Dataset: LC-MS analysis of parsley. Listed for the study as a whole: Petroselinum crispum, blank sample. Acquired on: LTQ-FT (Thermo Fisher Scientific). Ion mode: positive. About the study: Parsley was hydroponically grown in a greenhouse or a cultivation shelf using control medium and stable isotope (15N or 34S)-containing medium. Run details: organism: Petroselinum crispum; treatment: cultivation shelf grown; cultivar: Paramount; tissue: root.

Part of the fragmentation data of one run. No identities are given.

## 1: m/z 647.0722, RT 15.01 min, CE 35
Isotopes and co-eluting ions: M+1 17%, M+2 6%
333.240, 3
349.987, 3
423.202, 2
439.028, 9
441.130, 100
454.993, 5
456.145, 6
457.154, 24
501.324, 2
631.256, 2

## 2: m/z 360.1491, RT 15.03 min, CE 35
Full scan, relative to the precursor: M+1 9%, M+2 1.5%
162.992, 3
180.012, 5
198.153, 6
276.788, 9
288.955, 13
307.002, 11
324.801, 100
342.340, 15
342.952, 61

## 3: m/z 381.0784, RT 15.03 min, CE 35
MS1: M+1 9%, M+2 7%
147.929, 3
179.105, 6
200.980, 37
215.893, 4
218.986, 35
233.196, 11
234.070, 8
251.104, 100
252.120, 10
275.097, 4
305.163, 5
306.329, 9
362.886, 24

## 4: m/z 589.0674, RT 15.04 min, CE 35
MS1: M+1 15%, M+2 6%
277.044, 10
306.962, 21
319.083, 5
336.912, 9
366.943, 23
373.060, 2
391.117, 12
397.099, 25
409.034, 64
426.999, 100
544.190, 5
545.131, 2
570.910, 8

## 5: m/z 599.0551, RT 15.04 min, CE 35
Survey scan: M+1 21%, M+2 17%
389.014, 6
407.142, 100

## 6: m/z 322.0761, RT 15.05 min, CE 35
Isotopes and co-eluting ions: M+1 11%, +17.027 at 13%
129.981, 100
193.088, 4
303.111, 4
304.155, 3

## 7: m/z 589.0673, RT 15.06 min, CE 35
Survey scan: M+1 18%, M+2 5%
277.029, 13
306.893, 20
319.069, 4
336.885, 8
366.982, 25
391.044, 11
396.984, 24
409.129, 59
425.866, 5
427.021, 100
544.008, 7
571.069, 7

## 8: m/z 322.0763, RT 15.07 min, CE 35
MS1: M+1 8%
130.012, 100
193.028, 3
303.065, 5
304.189, 3

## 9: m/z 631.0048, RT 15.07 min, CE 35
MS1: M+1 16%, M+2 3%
421.139, 13
422.059, 4
423.163, 16
438.977, 74
440.006, 100
535.805, 9
585.706, 3
595.462, 13

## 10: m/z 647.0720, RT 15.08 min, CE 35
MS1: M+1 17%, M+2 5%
397.250, 2
439.068, 9
440.236, 19
441.106, 100
455.131, 3
456.369, 9
457.065, 45
602.454, 3

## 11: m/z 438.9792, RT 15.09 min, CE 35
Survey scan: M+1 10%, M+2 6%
306.001, 2
333.255, 2
334.075, 6
378.029, 4
396.088, 8
403.368, 4
404.113, 8
421.198, 26
422.003, 100

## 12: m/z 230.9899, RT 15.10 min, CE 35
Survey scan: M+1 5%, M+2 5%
69.940, 16
110.849, 31
126.873, 13
143.074, 92
143.982, 10
147.951, 16
159.142, 8
165.812, 9
169.139, 8
171.003, 35
175.109, 20
177.018, 6
183.022, 9
187.056, 6
200.153, 9
202.020, 7
203.074, 18
205.073, 14
212.005, 34
213.076, 100
